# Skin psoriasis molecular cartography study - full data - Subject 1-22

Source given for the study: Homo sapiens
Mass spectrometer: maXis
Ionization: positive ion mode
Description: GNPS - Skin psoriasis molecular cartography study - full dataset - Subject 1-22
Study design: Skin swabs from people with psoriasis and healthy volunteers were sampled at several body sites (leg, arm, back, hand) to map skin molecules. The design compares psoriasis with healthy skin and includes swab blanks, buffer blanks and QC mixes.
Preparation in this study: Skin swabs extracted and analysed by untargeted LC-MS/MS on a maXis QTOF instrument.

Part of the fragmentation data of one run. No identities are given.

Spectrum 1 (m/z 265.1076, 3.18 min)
76.0391 0.490
92.0096 0.422
93.0979 0.442
109.1044 0.374
145.0442 0.361
147.0984 0.463
147.1225 0.449
163.0761 0.449
163.1117 0.449
167.0810 0.334
178.0876 0.395
180.0508 0.435
181.1221 0.449
189.9489 0.374
197.1254 0.361
203.0614 0.340
205.0889 0.435
209.1127 1.000
210.0871 0.653
213.1371 0.354
229.1531 0.463
234.0991 0.429
235.0978 0.537
243.0680 0.408
247.1460 0.442
249.0623 0.673
249.1242 0.340
259.0900 0.361

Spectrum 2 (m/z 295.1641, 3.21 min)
85.0637 0.196
99.0441 0.212
99.0777 0.208
101.0664 0.220
121.0382 0.188
122.0420 0.212
154.0897 0.248
160.0602 0.200
160.1220 0.208
161.0995 0.176
171.1059 0.176
181.0846 0.200
182.0704 0.168
191.0382 0.260
208.1351 0.192
209.0855 0.196
209.1200 0.180
210.0727 0.172
217.1502 0.200
221.0727 0.212
233.1480 0.184
243.1765 0.228
249.1618 0.288
275.0923 0.244
276.0923 0.280
277.1788 0.376
278.1507 0.196
295.1616 1.000

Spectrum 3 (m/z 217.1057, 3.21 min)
111.0441 0.242
129.0534 0.231
137.0703 0.280
138.0463 0.374
156.0777 0.324
159.0998 0.308
165.0904 0.132
170.1192 0.242
172.0485 0.187
173.0811 0.225
174.1488 0.214
181.1220 0.286
183.1019 0.198
189.1087 0.253
193.0341 0.253
198.1874 0.154
200.1006 0.231
201.1129 0.368
206.0696 0.379
208.0873 0.341
217.1068 1.000

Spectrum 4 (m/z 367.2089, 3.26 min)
91.0548 0.323
110.0366 0.292
115.0749 0.297
120.0690 0.281
122.0814 0.281
139.1087 0.292
160.1143 0.260
171.0850 0.354
173.0748 0.260
181.1514 0.396
183.0991 0.286
209.0768 0.271
219.0937 0.271
245.1147 0.292
251.1237 0.359
254.1412 0.271
263.0601 0.396
290.0314 0.380
310.1715 0.328
312.0685 0.318
331.1503 0.365
333.1453 0.297
334.2178 0.312
349.2043 0.417
351.2229 0.297
365.1353 0.302
365.1917 0.339
367.2108 1.000

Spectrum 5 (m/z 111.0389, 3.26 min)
77.9948 0.214
82.0203 0.511
88.0233 0.511
97.0249 1.000
99.0094 0.672
109.0337 0.405

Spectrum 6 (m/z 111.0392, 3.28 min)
88.0203 1.000
97.0285 0.943

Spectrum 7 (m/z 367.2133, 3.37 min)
99.1134 0.162
115.1113 0.145
127.1141 0.147
129.0941 0.191
139.0432 0.234
149.0920 0.147
153.0896 0.150
156.0753 0.142
166.1343 0.199
209.1173 0.156
210.0700 0.168
217.1211 0.145
222.9419 0.179
223.1319 0.147
240.9590 0.182
247.0859 0.139
249.1401 0.139
250.1515 0.136
251.1492 0.171
285.1570 0.162
288.1829 0.202
297.1371 0.202
309.1686 0.237
331.1688 0.173
333.1687 0.173
349.1980 0.373
365.1902 0.142
367.2101 1.000

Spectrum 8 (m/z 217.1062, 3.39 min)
105.0338 0.542
109.1045 0.313
111.0484 0.291
114.1046 0.313
115.1134 0.291
121.0252 0.464
126.8856 0.330
126.9752 0.212
129.0558 0.246
135.0798 0.302
137.0578 0.190
139.0714 0.218
153.1241 0.268
156.1350 0.218
173.0462 0.201
173.0812 0.559
175.1052 0.341
181.0313 0.302
189.0515 0.357
199.1964 0.240
201.1145 0.285
217.1061 1.000

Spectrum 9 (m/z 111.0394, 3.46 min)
88.0226 0.496
89.0026 0.081
97.0291 1.000
99.0151 0.504
99.0895 0.138

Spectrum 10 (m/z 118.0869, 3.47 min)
100.0735 0.112
118.0860 1.000

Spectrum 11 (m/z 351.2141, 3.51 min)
125.0958 0.209
135.1189 0.241
167.1118 0.201
179.0651 0.225
189.1059 0.261
211.0909 0.217
219.1437 0.221
235.1041 0.233
236.1688 0.225
237.1597 0.213
251.1615 0.193
265.1017 0.193
268.1660 0.414
269.1305 0.237
273.9130 0.201
285.2170 0.221
293.1477 0.233
314.1970 0.245
315.1744 0.221
317.2238 0.269
322.1252 0.189
330.9694 0.237
333.2119 0.189
333.2481 0.197
334.2141 0.193
336.1540 0.189
349.2029 0.374
351.2129 1.000

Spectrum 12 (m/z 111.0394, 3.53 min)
79.0182 0.139
79.0323 0.161
88.0263 0.533
97.0265 0.358
99.0113 1.000

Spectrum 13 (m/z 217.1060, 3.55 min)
93.0690 0.442
105.0438 0.593
111.0482 0.416
123.1137 0.425
125.1025 0.611
152.0752 0.434
153.0525 0.522
155.0807 0.434
160.0515 0.451
164.9932 0.460
173.0835 0.584
175.0865 0.549
182.1293 0.478
183.0991 0.469
187.8259 0.089
188.8790 0.124
197.9886 0.097
199.0866 0.389
211.0735 0.584
215.0255 0.434
217.1046 1.000

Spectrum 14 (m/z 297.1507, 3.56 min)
83.0479 0.444
95.0878 0.417
107.0870 0.426
109.0752 0.574
111.0754 0.454
123.0784 1.000
138.0672 0.629
149.0578 0.472
149.0942 0.593
149.1330 0.389
151.1108 0.417
165.0852 0.454
181.0711 0.676
193.0795 0.583
205.0861 0.583
207.1324 0.491
207.9859 0.481
213.0565 0.417
226.1020 0.481
231.0642 0.389
249.0738 0.417
277.1236 0.565
279.1368 0.481
279.1868 0.611
281.1690 0.621
295.1694 0.398
295.1968 0.731
297.1520 0.537

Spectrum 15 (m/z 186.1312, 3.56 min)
85.0710 0.516
99.0618 0.445
109.0628 0.320
133.0976 0.312
141.0662 0.422
151.0742 0.602
157.1249 0.312
163.0253 0.312
163.1150 1.000
164.1083 0.297
168.0717 0.648
169.1197 0.375
174.0778 0.508
180.0186 0.422
181.1273 0.352
182.1293 0.406
186.1297 0.961

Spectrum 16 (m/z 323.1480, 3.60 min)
123.0814 0.172
125.0959 0.081
136.1284 0.136
153.0206 0.083
164.0703 0.092
173.0147 0.098
179.0705 0.081
185.1223 0.094
191.1701 0.080
197.1365 0.094
198.1174 0.083
201.0720 0.097
209.1169 0.083
221.0816 0.094
227.1586 0.086
237.0955 0.084
240.1264 0.100
249.0709 0.097
251.1626 0.150
259.0997 0.109
267.1659 0.105
281.1726 0.081
287.0835 0.081
287.1779 0.094
295.1902 0.081
305.1818 0.091
307.1157 0.088
323.1472 1.000

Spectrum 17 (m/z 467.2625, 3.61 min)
86.0954 0.355
99.0797 0.372
109.0639 0.378
139.0736 0.366
163.1092 0.343
189.0951 0.331
191.1042 0.366
217.0799 0.355
239.0926 0.337
239.1311 0.448
251.1207 0.360
307.1993 0.587
322.1861 0.297
323.2467 0.297
325.1689 0.314
335.1927 0.395
351.1821 0.459
354.0976 0.360
357.2131 0.302
365.0505 0.302
365.1810 0.302
374.1823 0.331
444.1597 0.302
448.1951 0.331
464.2791 0.331
465.2475 0.459
465.7495 0.326
467.2606 1.000

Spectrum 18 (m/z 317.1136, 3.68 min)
107.0501 0.399
120.9791 0.455
143.0020 0.399
149.0588 0.762
150.0571 0.434
155.1097 0.503
158.9970 0.392
163.1142 0.497
169.0862 0.406
176.0348 0.385
185.1141 0.385
187.0802 0.413
189.1104 0.448
190.0695 0.581
191.1508 0.448
201.1002 0.392
205.1602 0.448
211.0708 0.413
219.8300 0.420
233.1184 0.420
249.0238 0.406
260.0992 0.420
267.0888 0.385
278.0578 0.420
280.2566 0.455
299.1861 0.469
315.1807 0.420
317.1134 1.000

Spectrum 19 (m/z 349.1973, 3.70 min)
109.0649 0.631
121.1016 0.513
123.0785 0.513
139.0829 0.694
140.0717 0.513
153.0894 0.469
159.1072 0.405
165.1210 0.496
169.0991 0.568
172.1085 0.522
186.0294 0.442
189.1114 0.451
191.1783 0.405
208.8182 0.414
212.1146 0.487
223.1376 0.504
227.0327 0.396
250.1512 0.405
251.0481 0.513
253.0522 0.631
276.1813 0.640
287.1620 0.414
312.2265 0.451
313.1587 1.000
315.1877 0.433
318.1309 0.541
331.1177 0.541
337.1389 0.631

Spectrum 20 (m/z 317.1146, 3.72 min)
97.0343 0.405
99.0425 0.438
99.0796 0.562
106.0405 0.521
107.0492 0.413
108.0499 0.479
127.0736 0.529
139.0759 0.504
141.1253 0.479
149.0578 1.000
165.0910 0.446
184.1012 0.446
185.0281 0.446
187.0720 0.669
187.1482 0.463
194.0428 0.686
219.0172 0.760
233.1115 0.446
251.0985 0.421
261.1869 0.545
267.0361 0.537
272.9992 0.570
281.1358 0.463
282.1834 0.405
291.0463 0.554
299.1378 0.388
315.1171 0.388
315.1736 0.397

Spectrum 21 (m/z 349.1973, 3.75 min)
87.8977 0.407
107.0809 0.328
127.0691 0.299
134.0926 0.350
143.0691 0.311
149.0991 0.367
150.1033 0.282
151.1109 0.373
161.0969 0.299
171.1029 0.339
183.1072 0.299
189.1114 0.277
189.1634 0.266
205.1147 0.328
228.0313 0.271
233.1510 0.486
233.1905 0.266
255.1119 0.424
263.2052 0.396
287.1441 0.311
306.2070 0.356
311.1596 0.311
313.1632 1.000
313.2330 0.277
315.1736 0.271
332.1858 0.316
347.1828 0.311
349.1978 0.910

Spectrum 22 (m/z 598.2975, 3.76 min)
107.0829 0.081
132.0858 0.079
155.0709 0.092
167.0784 0.089
179.0773 0.088
183.1018 0.091
183.1556 0.075
184.0726 1.000
185.0783 0.237
199.0754 0.096
249.0958 0.077
260.0956 0.091
283.1593 0.087
321.2089 0.076
357.1264 0.117
357.2091 0.079
367.1681 0.109
375.1825 0.079
381.2203 0.103
386.1119 0.077
397.9355 0.092
417.1534 0.089
428.2071 0.088
552.1187 0.085
595.3429 0.128
595.3762 0.105
596.3612 0.109
598.3026 0.509

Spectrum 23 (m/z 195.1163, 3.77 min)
85.9902 0.037
97.9726 0.136
109.1022 0.160
119.9884 0.115
131.0824 0.115
136.1329 0.157
137.0600 0.144
138.0999 0.102
138.1163 0.050
142.0668 0.233
150.0619 0.092
151.0546 0.131
153.0679 0.278
159.1161 0.110
169.8107 0.110
172.0902 0.120
177.1072 0.118
177.9707 0.107
180.0880 0.131
182.0569 0.136
195.1149 1.000

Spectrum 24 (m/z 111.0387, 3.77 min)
88.0226 1.000
97.0275 0.570
99.0183 0.570

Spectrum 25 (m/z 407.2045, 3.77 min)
111.0838 0.285
121.0644 0.223
133.0678 0.165
137.0576 0.200
151.0742 0.219
153.0918 0.219
154.0896 0.165
157.0676 0.169
159.1197 0.200
201.0550 0.173
203.0981 0.289
215.1101 0.192
223.1524 0.173
227.1219 0.196
233.1115 0.204
245.1348 0.208
251.1246 0.185
252.1254 0.169
265.0726 0.169
265.1535 0.215
327.1962 0.196
360.9875 0.177
367.1017 0.204
374.1837 0.204
389.1977 0.177
391.0809 0.173
405.2408 0.165
407.2076 1.000

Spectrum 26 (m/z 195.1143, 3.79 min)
111.1194 0.168
113.9643 0.142
123.0365 0.174
133.0907 0.145
135.0426 0.163
135.0772 0.161
137.0995 0.124
141.0520 0.124
151.0815 0.116
158.9417 0.016
162.0419 0.168
171.0459 0.095
179.0304 0.050
179.0677 0.132
195.1161 1.000

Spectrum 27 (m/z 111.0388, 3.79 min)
79.0252 0.228
90.9638 0.079
95.0219 0.263
96.0109 0.110
97.0315 0.254
99.0148 1.000
100.0317 0.281
103.0868 0.132
106.0343 0.215

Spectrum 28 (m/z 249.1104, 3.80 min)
95.0471 0.345
131.0869 0.294
167.0963 0.201
177.0516 0.278
195.1151 0.361
199.1595 0.134
207.1267 0.247
212.1348 0.206
220.0864 0.196
230.1231 0.278
233.1478 0.428
246.1365 0.345
249.1126 1.000

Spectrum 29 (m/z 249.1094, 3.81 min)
105.0744 0.311
113.0937 0.182
136.0540 0.094
142.9734 0.145
167.1426 0.151
194.1002 0.160
196.0911 0.170
204.0767 0.223
217.0944 0.195
219.1054 0.110
230.1253 0.167
231.1760 0.107
235.0245 0.138
239.2614 0.057
249.1129 1.000

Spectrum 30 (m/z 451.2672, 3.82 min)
78.8945 0.251
175.1154 0.328
183.1125 0.277
189.1086 0.230
195.0707 0.251
199.1539 0.298
207.1324 0.221
209.9659 0.251
217.1207 0.272
225.1286 0.234
227.1271 0.230
235.1312 0.234
237.1351 0.251
247.0730 0.230
270.0836 0.260
277.1964 0.226
311.1104 0.251
335.1378 0.383
335.1862 0.455
387.1380 0.226
396.2597 0.230
407.2932 0.366
414.2230 0.243
435.2679 0.285
447.8076 0.268
448.2326 0.238
449.2330 0.281
451.2675 1.000

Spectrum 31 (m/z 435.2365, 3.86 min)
110.0763 0.713
129.0534 0.491
133.0656 0.472
135.0751 0.593
152.0852 0.546
157.0827 0.491
163.1143 0.509
175.1103 0.481
181.0499 0.537
205.0892 0.574
225.1497 0.731
228.1095 0.546
229.1482 0.481
235.0948 0.519
257.0686 0.556
295.1971 0.509
298.1425 0.481
327.1328 0.491
358.1455 0.509
380.2092 0.648
397.1312 0.620
399.2021 0.546
399.2615 0.519
417.1944 0.528
417.2510 0.491
418.2264 0.602
433.1896 1.000
433.2181 0.481

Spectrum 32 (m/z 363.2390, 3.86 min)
96.0928 0.857
97.0618 0.688
105.0358 0.702
111.0839 0.883
121.1126 0.831
122.0793 0.637
127.1096 0.623
129.0873 0.766
143.0829 0.714
143.1043 0.962
151.1134 0.662
166.1291 0.792
167.0687 0.637
173.0854 0.780
173.1534 0.831
181.0472 0.766
183.0374 0.831
185.0926 0.714
187.1583 0.792
201.1313 0.662
247.0811 0.649
247.1671 0.753
293.2092 0.780
325.1403 0.623
327.2209 0.637
332.1425 1.000
356.6911 0.675
361.2183 0.766

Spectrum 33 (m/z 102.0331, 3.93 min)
84.9629 0.068
88.0235 1.000
97.0246 0.099

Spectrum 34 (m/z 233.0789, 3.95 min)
111.0461 0.117
111.0754 0.167
137.0646 0.158
152.0802 0.120
155.1056 0.185
167.0784 0.152
170.0310 0.205
171.1111 0.173
174.0884 0.120
191.1013 0.167
215.1218 0.038
217.1097 0.443
233.0759 1.000

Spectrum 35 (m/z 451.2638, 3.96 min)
115.1154 0.293
119.0908 0.265
123.0785 0.270
151.1084 0.335
153.0550 0.260
165.0878 0.419
167.0681 0.274
175.0392 0.260
195.1119 0.372
203.1156 0.307
203.1407 0.265
213.0857 0.260
233.0782 0.284
263.1282 0.284
275.1614 0.265
294.0402 0.284
300.0531 0.270
343.1664 0.335
355.1419 0.256
378.2423 0.256
379.1592 0.391
386.1198 0.302
400.2589 0.270
419.1984 0.288
431.2295 0.367
435.2614 0.405
449.2531 0.795
451.2651 1.000

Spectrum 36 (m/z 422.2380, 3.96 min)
106.0773 0.462
133.0862 0.447
143.0733 0.856
155.0957 0.538
167.0681 0.500
170.0906 0.485
171.1032 0.439
175.0976 0.485
193.1652 0.432
199.1023 0.576
213.1167 0.803
217.1412 0.599
223.1257 0.500
227.1277 0.750
232.1171 0.485
237.0465 0.470
245.1387 0.689
253.0996 0.432
269.0784 0.644
271.1563 0.447
274.0282 0.470
279.1129 0.477
305.1816 0.455
339.2080 0.500
345.2355 0.447
360.2213 0.439
387.1996 1.000
399.1460 0.439

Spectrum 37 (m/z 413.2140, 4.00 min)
79.0393 0.126
107.0459 0.123
125.0980 0.173
127.1149 0.163
139.0781 0.133
144.1333 0.140
153.0916 0.152
159.1147 0.175
165.1286 0.140
181.0844 0.137
181.1272 0.142
195.1133 0.204
197.0835 0.142
210.1532 0.123
217.0901 0.256
217.1319 0.163
219.0289 0.173
220.1955 0.130
263.1631 0.145
280.1266 0.135
287.1169 0.149
297.1331 0.149
323.2321 0.135
352.1174 0.128
379.2170 0.135
390.1418 0.137
395.2419 0.147
413.2180 1.000

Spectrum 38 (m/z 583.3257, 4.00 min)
125.0656 0.288
175.1154 0.281
180.1173 0.244
195.1131 1.000
196.1175 0.225
201.1592 0.251
203.1292 0.218
205.1202 0.281
213.1080 0.247
217.1483 0.247
231.1246 0.391
263.1857 0.281
295.6854 0.269
310.1223 0.273
345.2686 0.398
355.2167 0.572
373.2225 0.690
374.2127 0.266
375.2479 0.244
389.2225 0.509
391.2323 0.450
392.2336 0.398
425.1945 0.269
491.2159 0.225
512.2726 0.218
563.3531 0.277
581.2816 0.476
581.3664 0.284

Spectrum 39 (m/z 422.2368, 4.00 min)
143.0970 0.525
172.1475 0.475
187.1127 0.460
193.2011 0.583
195.1235 0.446
199.0978 0.834
209.0891 0.532
213.0130 0.489
217.1411 0.554
221.1256 0.439
225.1703 0.489
231.1258 0.439
243.1188 0.662
243.1572 0.453
244.1258 0.497
246.1458 0.511
267.1382 0.460
276.1614 0.453
327.6864 0.489
385.2214 0.806
386.2251 0.604
387.1949 0.784
388.2076 0.712
403.2641 1.000
404.2577 0.784
405.2248 0.568
406.2266 0.497
420.2408 0.727

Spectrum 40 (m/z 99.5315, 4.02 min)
88.0226 1.000

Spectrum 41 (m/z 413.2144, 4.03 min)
109.0192 0.280
127.1117 0.234
143.0898 0.249
143.1113 0.269
155.1105 0.218
163.1167 0.280
165.0545 0.214
189.1232 0.222
195.1166 0.366
197.1178 0.288
204.0994 0.245
217.0969 0.257
221.1198 0.358
221.1583 0.222
228.0642 0.222
237.1517 0.234
269.0913 0.245
281.0791 0.226
302.1331 0.214
325.0611 0.226
339.1127 0.222
350.1915 0.249
352.2406 0.292
377.2531 0.249
394.2796 0.253
397.2321 0.257
411.2001 0.385
413.2156 1.000

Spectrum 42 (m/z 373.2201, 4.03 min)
87.0442 0.404
91.0529 0.433
109.0295 0.426
127.0825 0.454
137.0646 0.404
151.0766 0.390
157.0925 0.440
159.1047 0.532
168.1129 0.440
181.0925 0.475
183.1071 0.411
203.0698 0.567
209.1544 0.397
223.1465 0.418
239.1722 0.426
245.1270 0.461
261.1043 1.000
274.0874 0.397
291.1564 0.695
291.2073 0.603
302.0778 0.475
334.1051 0.411
347.1736 0.411
353.1628 0.475
354.2021 0.397
356.1202 0.426
371.1502 0.553
373.2155 0.794

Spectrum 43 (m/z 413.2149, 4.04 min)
123.0829 0.126
127.1169 0.155
131.0847 0.141
153.0574 0.165
159.1173 0.148
175.0918 0.134
179.1103 0.136
181.0819 0.155
189.1251 0.126
191.1068 0.143
195.1143 0.153
203.1435 0.167
209.1197 0.158
218.1091 0.138
223.1168 0.129
227.1268 0.148
228.1337 0.129
243.1361 0.141
283.2163 0.155
285.2976 0.233
307.0703 0.138
337.9607 0.187
344.1652 0.180
381.2174 0.131
397.2498 0.141
411.2318 0.228
411.2695 0.158
413.2154 1.000

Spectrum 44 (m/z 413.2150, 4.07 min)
121.0644 0.408
123.0829 0.461
125.0914 0.516
135.0796 0.477
136.1190 0.469
144.9484 0.415
167.1073 0.485
183.1099 0.615
191.1426 0.508
195.1153 0.408
200.0444 0.477
213.0915 0.408
215.0869 0.438
217.0910 0.415
253.0775 0.400
258.1373 0.469
265.1795 0.423
285.1533 0.446
340.1827 0.438
379.2577 0.669
394.1575 0.431
395.2455 0.539
395.2619 0.523
396.2046 0.438
411.1540 0.539
411.2281 0.485
411.2587 0.454
413.2159 1.000

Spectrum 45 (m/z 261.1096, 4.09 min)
112.0477 0.168
161.0919 0.223
164.1110 0.076
167.1068 0.240
169.1017 0.323
192.9581 0.189
197.1505 0.172
207.1469 0.286
221.0668 0.315
221.1200 0.143
241.8639 0.185
242.1174 0.206
243.1703 0.156
259.2597 0.059
261.1121 1.000

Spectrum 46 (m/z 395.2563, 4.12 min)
101.0643 0.362
123.1050 0.420
123.9490 0.515
139.0712 0.406
141.0946 0.515
160.1345 0.377
187.1074 0.398
212.2025 1.000
219.1320 0.370
237.0832 0.464
237.1138 0.442
253.0775 0.536
264.2318 0.464
267.1156 0.362
267.1871 0.362
279.0266 0.428
283.1527 0.420
316.2368 0.435
321.2696 0.457
335.1780 0.362
347.1812 0.370
359.2457 0.689
362.2502 0.420
377.2726 0.464
377.2996 0.602
378.2617 0.398
388.6670 0.515
393.2276 0.493

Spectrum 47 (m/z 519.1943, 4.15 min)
76.9675 0.399
104.0984 0.316
132.1063 0.311
133.0631 0.316
147.0789 0.337
151.8399 0.295
178.0529 0.337
207.0522 0.352
207.1031 0.306
236.0770 0.285
244.1692 0.290
245.1365 0.295
255.1689 0.285
261.1802 0.332
275.0689 0.311
291.0851 0.285
297.1433 0.316
302.1122 0.311
313.1624 0.306
325.1437 0.845
403.2051 0.326
438.3172 0.321
451.1158 0.321
498.4858 0.352
501.2875 0.378
502.2389 0.295
507.5101 0.326
519.1973 1.000

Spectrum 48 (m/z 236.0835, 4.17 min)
105.0315 0.293
112.0791 0.261
118.0711 0.252
137.1344 0.333
149.0747 0.275
153.0647 0.203
155.0706 0.171
155.1030 0.221
163.0278 0.189
163.0709 0.225
167.0475 0.230
173.1008 0.216
174.0857 0.122
180.1493 0.293
181.0630 0.275
192.0202 0.207
195.1167 1.000
195.1651 0.041
196.0771 0.248
196.1162 0.194
207.0437 0.230
213.1610 0.104
218.1031 0.333
221.1228 0.068
226.9068 0.234
236.0820 0.590

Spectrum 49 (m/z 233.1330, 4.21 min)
89.0101 0.123
91.0552 0.215
92.0515 0.165
101.0583 0.245
105.0680 0.414
106.0752 0.142
114.0726 0.073
117.0731 0.234
149.0456 0.069
161.0590 0.192
166.0188 0.180
172.0484 0.195
173.0773 0.215
175.1496 0.176
178.0768 0.222
191.0886 0.349
193.0519 0.161
197.1475 0.169
198.0501 0.165
204.0795 0.107
210.1272 0.226
216.0909 0.184
217.1076 0.234
218.1048 0.211
233.1345 1.000

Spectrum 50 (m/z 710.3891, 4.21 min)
107.0829 0.022
131.0847 0.025
137.0622 0.025
139.0781 0.027
141.9554 0.029
168.0742 0.023
210.0869 0.027
214.0181 0.023
218.1031 0.044
219.1113 0.041
225.1316 0.027
233.1321 0.129
235.1371 0.026
261.1707 0.032
271.1333 0.026
277.9184 0.023
278.1900 1.000
278.2324 0.030
279.1944 0.157
280.1969 0.047
307.0910 0.022
314.1196 0.022
327.2511 0.022
413.7497 0.032
475.1443 0.022
537.6777 0.023
657.1861 0.023
670.0707 0.025

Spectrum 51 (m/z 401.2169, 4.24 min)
97.1009 0.738
107.0870 0.400
111.0817 0.503
123.1203 0.593
135.0773 0.345
143.1089 0.462
157.0837 0.483
165.0494 0.359
179.0278 0.407
179.0650 0.359
181.1299 0.365
189.1113 0.738
190.1187 0.379
213.1088 0.435
227.1279 0.627
236.0740 0.400
237.1167 0.676
237.1565 0.435
245.1377 0.379
279.0530 0.407
280.7225 0.352
286.1847 0.338
293.2054 0.359
305.1884 0.421
365.1921 0.352
381.2289 0.600
399.2292 0.421
401.2205 1.000
